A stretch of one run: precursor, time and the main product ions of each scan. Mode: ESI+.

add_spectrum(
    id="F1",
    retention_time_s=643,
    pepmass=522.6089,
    mz=np.array([184.8930, 206.9862, 270.3074, 297.0271, 307.9127, 317.9038, 320.8649, 321.8604, 330.2318, 385.1784, 389.8582, 407.3106, 441.2997, 453.2053, 456.8372, 489.2921, 497.0044, 520.5735]),
    intensity=np.array([39, 30, 74, 34, 30, 29, 100, 41, 32, 42, 37, 30, 60, 31, 42, 30, 36, 32])
)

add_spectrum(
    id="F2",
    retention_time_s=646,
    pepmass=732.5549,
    mz=np.array([226.9533, 252.8773, 352.7977, 363.9802, 390.8560, 430.9101, 494.3424, 494.5630, 496.5619, 524.8226, 552.4763, 555.3840, 598.8619, 664.9856, 673.4964, 713.4984, 728.4521, 729.5195]),
    intensity=np.array([86, 54, 53, 53, 63, 100, 54, 77, 86, 54, 54, 54, 54, 58, 54, 54, 66, 54])
)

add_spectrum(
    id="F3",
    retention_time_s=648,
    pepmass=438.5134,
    mz=np.array([109.1042, 123.1193, 142.0173, 158.1502, 213.2406, 217.0767, 242.2832, 287.8246, 314.1395, 371.1647, 372.1736, 373.1726, 406.2110, 406.2390, 423.1880, 428.5273, 434.7711, 436.2165]),
    intensity=np.array([46, 52, 49, 58, 47, 48, 86, 60, 46, 100, 74, 50, 50, 55, 48, 47, 47, 51])
)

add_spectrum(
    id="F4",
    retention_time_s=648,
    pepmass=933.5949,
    mz=np.array([226.9510, 362.9288, 504.2572, 518.2289, 519.2362, 520.2390, 549.2481, 577.2818, 578.2826, 579.2963, 604.2593, 605.2691, 606.2794, 624.2761, 636.2926, 637.2919, 858.5546, 931.5818]),
    intensity=np.array([42, 48, 34, 100, 35, 29, 36, 69, 60, 36, 51, 45, 28, 29, 82, 41, 42, 27])
)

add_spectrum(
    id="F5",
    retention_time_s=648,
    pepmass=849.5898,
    mz=np.array([151.1145, 226.9496, 243.1638, 284.2532, 311.2922, 375.2432, 376.7838, 381.0959, 430.9169, 496.8094, 523.4730, 565.3427, 578.8381, 593.3307, 594.3414, 595.3495, 681.4833, 846.5652]),
    intensity=np.array([43, 100, 52, 45, 49, 68, 50, 55, 46, 51, 43, 44, 42, 54, 45, 43, 43, 46])
)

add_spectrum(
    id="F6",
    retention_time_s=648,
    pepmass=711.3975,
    mz=np.array([226.9576, 260.2395, 262.2577, 275.2490, 280.2242, 293.1400, 301.0125, 340.2845, 381.1191, 454.3247, 530.4910, 531.5088, 548.5040, 692.5411, 693.5485, 708.5380, 709.5449, 709.8337]),
    intensity=np.array([23, 23, 10, 10, 10, 10, 10, 15, 10, 10, 12, 10, 12, 26, 23, 100, 62, 10])
)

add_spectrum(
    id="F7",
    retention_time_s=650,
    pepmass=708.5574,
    mz=np.array([195.0961, 226.9606, 227.9511, 248.2085, 255.2310, 291.1945, 299.1444, 408.6622, 494.5657, 551.3342, 570.4495, 576.8829, 641.1327, 704.6005, 705.3982, 705.4724, 705.5118, 706.4823]),
    intensity=np.array([51, 100, 58, 48, 59, 50, 56, 49, 69, 59, 79, 56, 48, 49, 48, 94, 80, 79])
)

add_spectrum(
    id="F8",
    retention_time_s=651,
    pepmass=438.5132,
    mz=np.array([95.0858, 129.9859, 137.0572, 160.8906, 171.0741, 214.2527, 215.2554, 242.2818, 243.2806, 341.8084, 343.6801, 371.1660, 395.0342, 395.3151, 406.2183, 435.2686, 436.1980, 436.7871]),
    intensity=np.array([57, 59, 49, 45, 55, 66, 45, 66, 83, 56, 49, 49, 49, 45, 100, 59, 48, 45])
)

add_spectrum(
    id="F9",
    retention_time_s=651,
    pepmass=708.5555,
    mz=np.array([190.0504, 193.1054, 255.1645, 284.8146, 291.1868, 331.1665, 333.9648, 380.1183, 403.1771, 449.2789, 546.5032, 575.4829, 580.4879, 630.4590, 640.4228, 705.4943, 705.7847, 706.3716]),
    intensity=np.array([53, 64, 50, 45, 55, 43, 51, 49, 50, 49, 66, 72, 64, 45, 44, 100, 48, 53])
)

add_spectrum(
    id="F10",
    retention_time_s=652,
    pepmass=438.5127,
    mz=np.array([95.1206, 124.1286, 143.9810, 208.0388, 214.2525, 239.1524, 242.2835, 261.1407, 284.3006, 300.9853, 304.1773, 358.6609, 369.3306, 371.1624, 372.1703, 395.7224, 436.0915, 436.2196]),
    intensity=np.array([54, 58, 63, 54, 57, 70, 63, 57, 56, 56, 70, 57, 56, 74, 59, 54, 56, 100])
)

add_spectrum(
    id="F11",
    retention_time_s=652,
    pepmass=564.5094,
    mz=np.array([158.9601, 226.9492, 226.9905, 254.3034, 268.2970, 303.7193, 313.2058, 338.3799, 343.2040, 362.9240, 403.3005, 424.1226, 430.9105, 464.5251, 532.8548, 561.4108, 562.3516, 562.4012]),
    intensity=np.array([55, 50, 18, 14, 13, 13, 13, 13, 12, 100, 13, 13, 71, 15, 14, 14, 13, 17])
)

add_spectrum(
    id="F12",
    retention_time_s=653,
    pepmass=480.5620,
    mz=np.array([158.9650, 195.1266, 199.1759, 242.2835, 257.3115, 265.9582, 271.1570, 280.9714, 293.1779, 400.4797, 406.4001, 441.2999, 441.3742, 442.2985, 460.3137, 477.3611, 478.2486, 478.7928]),
    intensity=np.array([53, 61, 54, 41, 53, 49, 49, 43, 52, 54, 41, 100, 52, 78, 49, 47, 43, 42])
)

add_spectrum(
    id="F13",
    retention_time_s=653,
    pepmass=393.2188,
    mz=np.array([147.1216, 149.0228, 168.0315, 178.9829, 226.9485, 235.1252, 273.9368, 279.1595, 301.0751, 350.8004, 353.0032, 364.7513, 391.2257]),
    intensity=np.array([100, 88, 83, 77, 96, 79, 85, 85, 75, 73, 73, 77, 75])
)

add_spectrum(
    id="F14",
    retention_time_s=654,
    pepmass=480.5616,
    mz=np.array([141.1673, 149.0228, 151.1071, 186.9842, 208.2053, 236.2405, 242.2774, 256.2686, 258.3150, 284.3342, 297.7072, 367.4092, 432.9559, 433.3287, 441.2987, 477.6612, 478.2443, 478.2747]),
    intensity=np.array([42, 33, 39, 28, 34, 32, 29, 36, 39, 31, 29, 38, 33, 33, 100, 46, 34, 45])
)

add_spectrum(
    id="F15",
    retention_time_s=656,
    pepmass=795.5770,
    mz=np.array([140.9972, 215.1315, 226.9509, 253.8722, 293.2565, 320.8818, 497.3100, 519.3794, 521.3043, 539.3113, 555.3703, 675.6265, 694.3732, 727.4549, 791.5259, 792.0504, 793.4477, 793.5477]),
    intensity=np.array([31, 28, 26, 31, 26, 30, 49, 34, 35, 36, 36, 28, 29, 26, 42, 27, 47, 100])
)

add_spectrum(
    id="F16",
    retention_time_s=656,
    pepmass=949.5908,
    mz=np.array([301.0910, 373.1081, 385.1820, 461.3664, 521.2511, 534.2555, 535.2341, 551.2307, 557.2198, 569.3293, 583.3448, 594.2886, 681.4179, 682.4183, 811.5538, 812.5527, 813.5584, 814.5572]),
    intensity=np.array([14, 14, 15, 12, 13, 12, 23, 14, 12, 14, 17, 18, 32, 16, 100, 54, 22, 12])
)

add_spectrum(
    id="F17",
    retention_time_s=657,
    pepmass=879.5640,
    mz=np.array([259.0778, 299.0697, 301.0909, 341.2031, 373.1149, 497.3093, 537.2993, 555.3121, 569.3267, 570.3270, 583.3391, 681.4146, 793.5352, 811.5557, 812.5621, 813.5707, 833.5357, 834.5388]),
    intensity=np.array([12, 21, 9, 15, 11, 22, 32, 24, 14, 11, 9, 27, 17, 100, 79, 11, 30, 16])
)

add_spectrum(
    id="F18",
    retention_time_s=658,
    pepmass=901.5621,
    mz=np.array([255.0375, 259.0741, 292.3032, 341.2072, 367.8869, 430.9174, 521.2003, 537.3023, 555.3152, 556.3220, 571.3323, 605.2856, 884.2597, 884.5472, 897.5875, 897.7468, 898.6415, 898.7617]),
    intensity=np.array([53, 51, 50, 95, 50, 61, 52, 100, 73, 80, 55, 67, 50, 83, 61, 61, 54, 51])
)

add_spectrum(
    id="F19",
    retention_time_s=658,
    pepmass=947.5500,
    mz=np.array([185.0410, 301.0874, 341.2091, 373.1021, 385.1831, 461.3617, 497.3079, 507.3623, 535.2662, 539.3128, 569.3289, 639.4026, 640.4214, 669.4186, 681.4099, 811.5605, 812.5588, 813.5452]),
    intensity=np.array([18, 19, 14, 18, 17, 15, 25, 13, 16, 13, 20, 14, 13, 15, 13, 100, 47, 13])
)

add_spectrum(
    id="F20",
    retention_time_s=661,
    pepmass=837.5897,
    mz=np.array([226.9485, 263.2419, 301.0858, 373.1089, 425.1817, 483.2253, 523.3246, 539.2836, 566.8957, 609.3555, 623.3639, 681.4191, 707.4385, 708.4359, 709.4386, 772.4733, 793.5413, 819.5513]),
    intensity=np.array([80, 26, 36, 43, 29, 40, 26, 25, 28, 35, 32, 80, 100, 54, 58, 26, 28, 32])
)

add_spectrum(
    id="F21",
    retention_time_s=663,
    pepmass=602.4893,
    mz=np.array([149.1294, 169.1164, 205.0777, 205.1148, 226.9543, 362.9204, 378.8879, 405.2003, 422.8151, 430.9217, 436.4987, 539.3187, 569.3717, 588.5180, 598.8933, 599.3386, 599.4265, 599.4715]),
    intensity=np.array([58, 72, 68, 61, 60, 86, 66, 67, 61, 91, 61, 62, 72, 100, 68, 94, 58, 91])
)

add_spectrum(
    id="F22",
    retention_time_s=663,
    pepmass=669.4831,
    mz=np.array([126.0538, 158.9643, 226.9642, 251.1231, 259.0890, 283.2539, 311.2965, 336.2481, 362.9168, 389.1911, 430.9127, 449.1551, 599.4790, 606.5510, 625.2505, 665.0197, 667.3969, 667.5030]),
    intensity=np.array([57, 64, 64, 100, 56, 53, 95, 51, 56, 99, 77, 55, 49, 60, 61, 55, 91, 57])
)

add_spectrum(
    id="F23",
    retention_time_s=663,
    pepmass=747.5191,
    mz=np.array([493.2796, 494.5621, 497.7321, 683.4726, 684.4809, 693.3474, 694.3479, 695.3327, 709.3785, 710.3795, 711.3743, 712.3700, 744.5738]),
    intensity=np.array([5, 3, 3, 4, 3, 11, 4, 3, 100, 29, 30, 4, 3])
)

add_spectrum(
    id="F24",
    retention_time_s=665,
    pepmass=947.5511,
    mz=np.array([226.9541, 341.2069, 441.2104, 487.0494, 503.2446, 535.2342, 547.3606, 593.2777, 605.2923, 681.4160, 682.4234, 793.5447, 811.5518, 812.5583, 813.5667, 873.5443, 874.5596, 945.6469]),
    intensity=np.array([12, 10, 9, 8, 10, 14, 8, 17, 10, 100, 52, 14, 97, 36, 17, 14, 9, 8])
)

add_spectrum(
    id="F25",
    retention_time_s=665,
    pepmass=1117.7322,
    mz=np.array([68.9339, 226.9451, 265.9642, 343.1555, 455.3093, 471.1087, 520.3718, 592.2697, 637.3926, 681.4158, 727.4881, 811.5636, 849.6194, 897.6230, 986.5732, 1025.6294, 1027.6573, 1043.5089]),
    intensity=np.array([80, 68, 61, 86, 64, 100, 74, 70, 64, 88, 64, 88, 74, 68, 62, 64, 68, 67])
)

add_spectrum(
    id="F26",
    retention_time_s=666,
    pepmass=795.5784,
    mz=np.array([139.1079, 188.0687, 243.0832, 275.2028, 393.2660, 497.3069, 498.3080, 537.3120, 539.3167, 540.3268, 541.3176, 561.4502, 633.5056, 790.7945, 792.5174, 792.5748, 793.2753, 793.5421]),
    intensity=np.array([5, 6, 6, 5, 7, 39, 11, 7, 41, 11, 6, 5, 9, 5, 6, 7, 6, 100])
)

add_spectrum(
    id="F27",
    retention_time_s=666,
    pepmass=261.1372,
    mz=np.array([217.1647, 239.9469, 243.8844, 249.1278, 259.0765, 259.1172, 259.1592]),
    intensity=np.array([54, 71, 65, 68, 74, 100, 78])
)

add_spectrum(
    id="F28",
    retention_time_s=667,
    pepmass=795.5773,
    mz=np.array([135.0488, 239.2338, 313.2664, 320.8677, 337.2739, 338.2770, 393.2638, 455.2798, 497.3104, 498.3174, 499.3107, 539.3147, 540.3222, 634.5069, 709.3820, 793.5449, 793.6486, 793.7120]),
    intensity=np.array([5, 7, 5, 8, 11, 6, 11, 5, 17, 6, 6, 36, 8, 6, 5, 100, 7, 8])
)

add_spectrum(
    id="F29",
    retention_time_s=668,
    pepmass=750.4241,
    mz=np.array([226.9512, 693.3533, 694.3635, 709.3790, 710.3814, 711.3787, 712.3798, 713.3840, 747.8552]),
    intensity=np.array([4, 6, 4, 100, 63, 46, 24, 4, 9])
)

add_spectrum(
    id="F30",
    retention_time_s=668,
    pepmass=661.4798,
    mz=np.array([97.0657, 129.9902, 175.1114, 231.1985, 249.1986, 252.8731, 277.1819, 313.2805, 319.2788, 349.1969, 350.1983, 387.8549, 390.2732, 405.2248, 406.2219, 458.3808, 658.3780, 659.4889]),
    intensity=np.array([16, 15, 16, 14, 15, 34, 18, 32, 17, 100, 29, 14, 14, 69, 30, 14, 23, 27])
)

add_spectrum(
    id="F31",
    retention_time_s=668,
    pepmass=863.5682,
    mz=np.array([226.9507, 312.1285, 485.3732, 497.2987, 498.9011, 539.3182, 585.2723, 695.0799, 793.5506, 794.5491, 795.5588, 796.5609, 797.5577, 798.5602, 817.5337, 818.5173, 819.2026, 860.5419]),
    intensity=np.array([22, 10, 10, 14, 9, 18, 8, 9, 17, 18, 100, 44, 22, 13, 9, 10, 10, 20])
)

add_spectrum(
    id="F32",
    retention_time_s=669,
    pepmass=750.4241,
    mz=np.array([165.1695, 313.2757, 390.2337, 430.9284, 494.5652, 683.4487, 693.3470, 694.3456, 695.3463, 709.3775, 710.3809, 711.3778, 712.3824, 713.3849, 746.8404, 747.4692, 747.8494, 748.5153]),
    intensity=np.array([3, 3, 3, 4, 4, 4, 13, 5, 4, 100, 61, 50, 20, 6, 5, 4, 5, 4])
)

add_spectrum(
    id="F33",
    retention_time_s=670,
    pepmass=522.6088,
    mz=np.array([133.0855, 158.9624, 218.9135, 252.8749, 270.3181, 320.8616, 333.2266, 353.0331, 386.8487, 388.8470, 441.3198, 458.9568, 514.0946, 519.3471, 519.8324, 520.3217, 520.4283, 520.5774]),
    intensity=np.array([46, 39, 38, 63, 71, 100, 40, 39, 38, 60, 38, 38, 39, 45, 74, 44, 46, 66])
)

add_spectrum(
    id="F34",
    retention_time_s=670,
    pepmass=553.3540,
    mz=np.array([109.1022, 172.0724, 226.9534, 301.2409, 364.1813, 387.7418, 441.2177, 497.2787, 498.2820, 515.2972, 519.3471, 529.0026, 550.4979, 550.6290, 551.3558, 551.6198, 551.8342, 553.3541]),
    intensity=np.array([5, 4, 5, 4, 4, 5, 14, 100, 32, 4, 4, 5, 5, 9, 23, 5, 4, 9])
)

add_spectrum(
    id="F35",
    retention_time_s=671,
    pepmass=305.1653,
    mz=np.array([153.0512, 154.0822, 239.8393, 285.0528, 303.1046, 303.1357, 303.2200]),
    intensity=np.array([55, 53, 42, 51, 58, 100, 52])
)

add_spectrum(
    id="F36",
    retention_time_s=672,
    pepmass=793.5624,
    mz=np.array([217.1240, 243.0755, 316.2070, 319.2189, 320.2271, 354.2797, 362.9275, 497.3084, 498.3091, 537.3047, 538.3072, 539.3118, 615.4769, 725.5436, 727.4498, 728.7889, 791.4861, 791.5351]),
    intensity=np.array([29, 17, 17, 17, 18, 21, 17, 89, 32, 100, 23, 22, 21, 23, 18, 18, 55, 63])
)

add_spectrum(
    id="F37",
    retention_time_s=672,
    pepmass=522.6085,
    mz=np.array([166.8340, 177.0528, 177.1084, 184.9866, 204.9615, 216.9187, 217.1944, 228.9107, 229.1004, 243.2108, 252.8731, 293.0315, 519.2831, 519.7965, 520.2504, 520.3139, 520.3531, 520.4683]),
    intensity=np.array([80, 79, 84, 79, 77, 80, 91, 86, 84, 79, 80, 82, 100, 82, 82, 84, 86, 79])
)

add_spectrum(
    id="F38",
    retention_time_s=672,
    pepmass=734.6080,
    mz=np.array([158.9691, 200.0561, 226.9509, 226.9756, 338.2672, 339.2694, 363.9460, 430.9118, 464.3381, 494.5623, 506.3786, 520.4001, 534.4090, 563.4581, 566.8970, 634.4829, 716.5804, 717.5805]),
    intensity=np.array([18, 13, 37, 14, 100, 31, 11, 17, 12, 17, 15, 14, 13, 16, 15, 13, 25, 13])
)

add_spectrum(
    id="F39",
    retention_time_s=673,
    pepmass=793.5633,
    mz=np.array([251.2355, 319.2302, 394.2746, 439.2693, 441.2863, 494.5634, 497.3038, 498.3166, 499.3065, 537.3010, 538.3072, 631.4953, 723.5556, 724.5579, 728.4720, 790.4036, 791.4357, 791.5818]),
    intensity=np.array([31, 23, 38, 19, 18, 48, 95, 38, 19, 100, 35, 21, 29, 20, 27, 21, 20, 18])
)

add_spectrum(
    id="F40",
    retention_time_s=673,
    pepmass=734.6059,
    mz=np.array([136.0476, 158.9630, 226.9500, 338.2648, 339.2665, 340.2680, 362.9138, 494.5639, 528.8639, 580.4441, 592.4935, 604.4487, 618.4476, 647.4422, 716.5791, 717.5800, 731.5550, 732.6147]),
    intensity=np.array([8, 20, 12, 100, 15, 9, 12, 14, 12, 9, 8, 9, 10, 8, 13, 9, 9, 10])
)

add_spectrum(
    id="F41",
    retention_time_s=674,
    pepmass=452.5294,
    mz=np.array([167.1606, 171.0870, 178.9859, 212.2481, 219.0991, 242.2897, 316.7663, 320.8708, 335.1731, 363.1414, 383.2051, 387.0562, 413.2616, 445.4687, 449.2598, 450.3133, 450.7519, 450.9970]),
    intensity=np.array([80, 89, 87, 98, 70, 72, 74, 98, 100, 70, 72, 74, 91, 83, 63, 74, 69, 72])
)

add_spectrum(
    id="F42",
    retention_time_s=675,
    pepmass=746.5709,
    mz=np.array([243.1767, 297.2199, 354.7257, 472.9048, 474.9598, 494.5658, 540.8911, 577.3989, 615.0129, 677.1636, 687.4550, 709.3807, 710.3844, 711.3807, 743.4315, 744.4246, 744.5773, 744.8371]),
    intensity=np.array([4, 4, 4, 5, 4, 6, 5, 4, 4, 4, 4, 100, 45, 11, 5, 4, 4, 12])
)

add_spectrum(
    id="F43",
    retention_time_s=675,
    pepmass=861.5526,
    mz=np.array([247.1406, 253.0894, 313.2761, 320.8614, 353.2727, 362.9438, 537.3133, 538.3132, 660.7987, 793.5408, 794.5436, 795.5544, 795.6558, 796.5693, 845.5783, 851.4730, 859.5402, 861.5475]),
    intensity=np.array([9, 10, 9, 9, 10, 10, 21, 11, 9, 100, 47, 29, 10, 12, 15, 9, 32, 10])
)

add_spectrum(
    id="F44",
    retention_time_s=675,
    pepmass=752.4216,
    mz=np.array([149.0934, 203.1080, 226.9514, 383.2521, 494.5638, 495.5636, 631.4414, 657.3248, 683.4410, 693.3628, 709.3770, 710.3818, 711.3833, 712.3807, 713.3937, 749.5264, 750.4073, 750.5239]),
    intensity=np.array([7, 8, 15, 7, 11, 11, 7, 8, 9, 13, 100, 54, 51, 30, 10, 13, 8, 14])
)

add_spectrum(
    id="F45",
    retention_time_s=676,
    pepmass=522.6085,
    mz=np.array([133.0898, 173.0917, 226.9493, 254.2850, 270.3144, 294.9588, 393.0417, 453.2432, 489.7982, 502.4447, 505.1660, 516.4020, 518.3265, 519.3126, 519.8253, 520.3115, 520.3970, 520.5807]),
    intensity=np.array([36, 38, 69, 32, 36, 32, 34, 31, 31, 41, 31, 31, 36, 100, 55, 37, 43, 41])
)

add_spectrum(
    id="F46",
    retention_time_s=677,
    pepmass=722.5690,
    mz=np.array([158.9655, 215.1016, 226.9540, 278.2484, 282.2767, 329.2667, 430.9147, 484.2947, 561.4954, 601.2932, 657.3722, 685.4329, 686.4333, 706.5518, 718.6326, 719.5032, 719.5776, 720.4722]),
    intensity=np.array([100, 62, 65, 62, 59, 65, 63, 67, 72, 74, 74, 68, 68, 76, 60, 79, 56, 90])
)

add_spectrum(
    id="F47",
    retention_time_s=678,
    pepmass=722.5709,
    mz=np.array([173.0810, 364.3053, 420.8810, 430.9027, 447.9013, 560.4965, 586.4656, 678.9553, 696.4851, 707.5537, 718.6282, 718.8048, 719.5054, 719.6045, 719.8120, 720.3772, 720.4911, 720.8187]),
    intensity=np.array([47, 43, 65, 44, 67, 72, 61, 57, 47, 46, 56, 100, 53, 61, 78, 54, 54, 56])
)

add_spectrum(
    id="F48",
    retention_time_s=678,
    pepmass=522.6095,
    mz=np.array([184.8829, 188.1037, 216.9209, 217.0791, 226.2556, 270.3156, 282.2762, 318.8727, 320.8586, 353.2076, 455.3152, 463.2802, 468.5125, 481.4992, 488.7277, 519.3304, 519.5629, 520.5784]),
    intensity=np.array([39, 38, 41, 54, 38, 82, 45, 67, 53, 39, 52, 40, 39, 42, 40, 42, 38, 100])
)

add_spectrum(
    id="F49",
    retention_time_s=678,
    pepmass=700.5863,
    mz=np.array([158.9626, 208.2033, 226.9491, 252.2675, 264.2680, 265.2734, 282.2760, 283.2813, 362.9275, 430.9078, 520.5056, 521.5036, 538.5245, 669.9655, 682.5599, 683.5604, 697.4861, 698.4808]),
    intensity=np.array([23, 11, 30, 19, 100, 41, 14, 16, 10, 16, 42, 19, 11, 12, 61, 28, 12, 18])
)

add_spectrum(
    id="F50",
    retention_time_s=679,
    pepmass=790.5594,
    mz=np.array([185.0483, 216.9149, 226.9527, 276.1736, 305.1245, 393.2615, 497.3160, 537.3110, 592.5156, 624.9611, 653.0325, 695.6345, 712.3210, 722.5507, 723.5525, 724.5521, 787.4938, 790.5706]),
    intensity=np.array([8, 7, 17, 7, 7, 11, 7, 7, 10, 8, 9, 8, 8, 100, 36, 14, 8, 14])
)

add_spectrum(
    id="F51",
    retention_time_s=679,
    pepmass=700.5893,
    mz=np.array([226.9500, 252.2626, 264.2683, 265.2683, 282.2775, 362.9240, 430.9113, 498.9013, 502.4948, 520.5051, 521.5108, 538.5247, 566.8846, 682.5608, 683.5628, 684.5754, 698.4879, 698.9844]),
    intensity=np.array([19, 11, 85, 16, 24, 25, 52, 12, 12, 100, 26, 15, 16, 83, 39, 14, 32, 13])
)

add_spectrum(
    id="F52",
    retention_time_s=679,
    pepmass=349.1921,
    mz=np.array([56.9170, 70.0772, 142.1240, 273.1660, 311.1270, 318.1559, 337.3770, 347.1371]),
    intensity=np.array([58, 100, 64, 51, 58, 64, 64, 75])
)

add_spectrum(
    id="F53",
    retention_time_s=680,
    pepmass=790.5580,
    mz=np.array([158.9622, 184.8833, 222.1614, 226.9500, 330.8433, 389.1964, 430.9118, 499.8971, 535.2593, 558.8591, 722.5546, 723.5522, 724.5633, 725.5645, 756.5785, 787.4313, 787.5370, 790.5663]),
    intensity=np.array([10, 9, 11, 13, 9, 10, 8, 8, 8, 9, 100, 53, 9, 10, 9, 12, 9, 13])
)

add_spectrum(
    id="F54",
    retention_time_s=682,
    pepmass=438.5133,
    mz=np.array([135.0860, 175.0669, 187.2238, 243.9315, 273.0614, 277.2077, 299.1685, 301.1754, 304.1219, 359.2984, 370.2417, 371.1635, 395.2318, 397.4269, 407.2433, 408.7549, 420.0829, 423.3158]),
    intensity=np.array([64, 59, 57, 47, 72, 62, 59, 47, 49, 54, 67, 100, 51, 51, 64, 54, 49, 51])
)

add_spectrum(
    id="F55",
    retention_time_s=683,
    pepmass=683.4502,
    mz=np.array([113.0583, 149.0423, 158.9732, 189.0200, 226.9498, 252.8773, 276.1318, 278.9601, 319.2616, 441.2782, 478.4230, 544.4747, 573.4553, 614.3499, 634.8641, 646.9211, 681.3755, 681.4141]),
    intensity=np.array([70, 55, 70, 57, 64, 100, 60, 60, 62, 65, 56, 71, 62, 69, 61, 58, 73, 82])
)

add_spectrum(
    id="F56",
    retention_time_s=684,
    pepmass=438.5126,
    mz=np.array([130.0949, 135.0006, 158.9577, 214.2521, 243.0373, 247.2096, 249.8200, 254.8627, 269.9168, 281.0652, 307.3028, 315.1041, 371.1649, 372.1683, 373.1660, 411.2014, 436.3632, 436.4505]),
    intensity=np.array([40, 38, 36, 35, 36, 36, 53, 36, 36, 36, 35, 36, 100, 35, 41, 40, 38, 36])
)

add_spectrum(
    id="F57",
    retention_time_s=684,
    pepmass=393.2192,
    mz=np.array([120.9912, 158.9607, 165.8049, 223.8145, 226.9527, 236.1705, 292.9160, 308.3643, 333.2016, 391.2067]),
    intensity=np.array([55, 100, 63, 71, 86, 56, 55, 77, 60, 58])
)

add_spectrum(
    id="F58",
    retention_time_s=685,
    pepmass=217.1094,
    mz=np.array([148.8626, 215.1182]),
    intensity=np.array([58, 100])
)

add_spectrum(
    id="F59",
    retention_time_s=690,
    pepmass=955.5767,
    mz=np.array([158.9698, 226.9502, 391.8436, 494.5550, 509.2023, 515.8938, 518.6166, 538.2305, 551.2400, 653.2902, 713.2911, 714.2923, 715.3041, 795.6151, 839.5788, 923.5226, 937.5405, 953.5752]),
    intensity=np.array([13, 17, 13, 11, 11, 12, 14, 14, 15, 12, 100, 35, 12, 11, 11, 17, 13, 15])
)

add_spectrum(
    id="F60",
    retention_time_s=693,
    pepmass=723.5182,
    mz=np.array([203.0511, 238.2331, 265.9630, 285.2523, 295.1714, 397.2799, 469.2664, 471.2885, 495.2874, 497.3094, 500.3565, 657.3668, 660.6199, 685.4390, 686.4355, 693.8693, 721.4705, 721.5073]),
    intensity=np.array([29, 29, 32, 38, 31, 32, 100, 31, 62, 33, 32, 38, 31, 71, 36, 35, 51, 73])
)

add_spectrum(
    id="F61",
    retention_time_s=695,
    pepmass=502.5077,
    mz=np.array([124.1219, 127.0706, 184.8903, 226.9481, 227.9571, 236.2344, 285.1301, 291.0960, 320.8786, 333.1067, 342.1099, 362.9783, 363.3463, 434.2034, 435.3072, 437.2354, 500.2630, 500.5201]),
    intensity=np.array([32, 43, 34, 100, 40, 35, 39, 40, 35, 32, 32, 34, 37, 33, 42, 52, 33, 45])
)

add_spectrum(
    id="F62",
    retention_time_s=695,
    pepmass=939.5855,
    mz=np.array([197.9671, 226.9552, 395.2989, 545.2562, 593.2513, 607.2816, 634.8775, 659.2769, 660.2741, 661.2829, 692.3235, 693.3231, 702.8623, 771.4938, 935.5825, 935.7029, 936.6019, 937.6087]),
    intensity=np.array([45, 55, 44, 55, 70, 60, 76, 66, 52, 58, 58, 49, 57, 55, 100, 53, 55, 47])
)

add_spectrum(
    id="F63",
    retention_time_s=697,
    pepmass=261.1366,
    mz=np.array([148.1155, 187.0576, 189.0637, 215.0525, 259.0287, 259.1148, 259.2786]),
    intensity=np.array([63, 100, 58, 84, 61, 90, 61])
)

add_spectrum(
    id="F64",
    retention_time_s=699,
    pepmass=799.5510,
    mz=np.array([91.0329, 157.1109, 158.9647, 226.9485, 241.0799, 243.9387, 265.1700, 313.2773, 343.1892, 473.3125, 497.3101, 498.3113, 499.3507, 543.2893, 544.3048, 561.1065, 564.4919, 638.5644]),
    intensity=np.array([14, 14, 15, 18, 15, 14, 13, 29, 13, 16, 100, 48, 17, 44, 18, 14, 15, 17])
)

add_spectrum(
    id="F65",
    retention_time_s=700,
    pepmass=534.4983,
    mz=np.array([127.0369, 131.0818, 136.1075, 145.0945, 159.1148, 217.1971, 256.2607, 260.2339, 262.1612, 278.2426, 352.3228, 453.7817, 474.7902, 498.4657, 516.4739, 517.4780, 518.4867, 532.3688]),
    intensity=np.array([8, 13, 8, 9, 9, 9, 12, 66, 9, 13, 19, 13, 9, 10, 100, 29, 10, 17])
)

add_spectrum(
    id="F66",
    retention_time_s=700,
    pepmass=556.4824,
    mz=np.array([137.0080, 203.0680, 226.9454, 230.9204, 232.1742, 276.0754, 359.1623, 387.1736, 448.2369, 466.5217, 505.2743, 513.3817, 516.5477, 553.3988, 553.6215, 553.8838, 554.3663]),
    intensity=np.array([43, 43, 44, 62, 54, 41, 56, 45, 46, 47, 60, 47, 43, 49, 59, 82, 100])
)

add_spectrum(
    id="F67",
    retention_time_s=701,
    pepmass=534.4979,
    mz=np.array([109.0980, 115.0562, 133.1016, 158.9649, 217.1824, 256.2636, 260.2381, 261.2379, 262.2559, 309.0842, 352.3226, 415.2991, 481.1952, 509.1201, 516.4726, 517.4836, 531.3340, 532.3734]),
    intensity=np.array([13, 10, 11, 14, 10, 15, 35, 17, 11, 10, 22, 10, 9, 10, 100, 36, 10, 11])
)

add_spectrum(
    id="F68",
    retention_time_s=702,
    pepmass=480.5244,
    mz=np.array([116.1068, 151.0021, 184.8944, 188.0988, 213.0113, 256.2624, 319.1653, 409.9424, 416.0335, 428.3506, 432.3762, 441.2989, 462.1515, 462.5067, 477.2656, 478.2371, 478.2894, 478.5334]),
    intensity=np.array([49, 68, 55, 53, 54, 78, 49, 52, 51, 59, 60, 63, 48, 53, 67, 100, 52, 51])
)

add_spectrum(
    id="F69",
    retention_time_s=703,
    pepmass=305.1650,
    mz=np.array([131.0977, 235.1311, 250.8807, 256.2301, 303.1107, 303.1395]),
    intensity=np.array([32, 29, 30, 28, 100, 35])
)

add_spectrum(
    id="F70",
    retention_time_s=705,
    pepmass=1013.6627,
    mz=np.array([127.9087, 221.8680, 226.9564, 338.9694, 362.9402, 469.9194, 495.5533, 614.3707, 711.1021, 800.5295, 877.5987, 878.6653, 897.5895, 898.5960, 910.5740, 967.5996, 992.7602, 1010.5609]),
    intensity=np.array([51, 54, 100, 52, 81, 47, 47, 57, 54, 48, 96, 55, 85, 63, 49, 47, 50, 48])
)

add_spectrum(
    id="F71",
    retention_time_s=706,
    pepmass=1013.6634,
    mz=np.array([226.9506, 362.9211, 393.2083, 414.7802, 457.8445, 564.4919, 566.9155, 741.9015, 877.5979, 880.6463, 880.8145, 897.5847, 898.5926, 899.6218, 948.5947, 1010.6749, 1011.5668, 1011.6165]),
    intensity=np.array([56, 48, 23, 23, 27, 29, 25, 24, 46, 28, 23, 51, 100, 24, 26, 25, 24, 24])
)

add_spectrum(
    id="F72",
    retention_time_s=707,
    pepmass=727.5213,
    mz=np.array([115.1096, 158.9599, 224.9858, 226.9444, 264.2342, 320.8779, 376.8924, 431.9004, 495.2143, 495.5465, 552.4141, 662.5393, 685.4235, 708.5712, 709.5648, 723.9237, 725.5346, 725.6226]),
    intensity=np.array([55, 58, 66, 54, 53, 84, 57, 59, 63, 61, 66, 61, 100, 62, 67, 61, 62, 93])
)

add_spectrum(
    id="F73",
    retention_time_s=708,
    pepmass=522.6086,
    mz=np.array([125.1306, 184.8916, 218.9251, 254.2814, 255.1863, 262.2517, 263.2481, 270.3091, 388.8439, 425.9810, 480.5125, 481.5154, 504.4763, 505.4809, 506.4894, 518.8162, 519.8374, 520.5745]),
    intensity=np.array([8, 25, 9, 8, 10, 51, 11, 22, 11, 8, 100, 54, 51, 25, 9, 8, 13, 27])
)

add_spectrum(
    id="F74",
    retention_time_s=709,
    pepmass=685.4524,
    mz=np.array([173.0788, 216.9184, 226.9532, 244.1207, 271.0781, 272.6960, 279.2090, 439.1312, 492.5424, 559.4431, 566.8852, 597.3278, 619.5760, 651.3925, 667.3784, 681.4199, 683.3340, 683.4342]),
    intensity=np.array([12, 15, 17, 10, 9, 8, 9, 8, 9, 9, 9, 9, 8, 9, 9, 11, 13, 100])
)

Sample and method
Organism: Cyanobacteria
MS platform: maXis
Preparation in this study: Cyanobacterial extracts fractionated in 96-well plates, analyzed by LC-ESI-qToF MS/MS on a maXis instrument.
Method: LC-ESI-qToF MS/MS, maXis
Dataset: Cyanobacteria
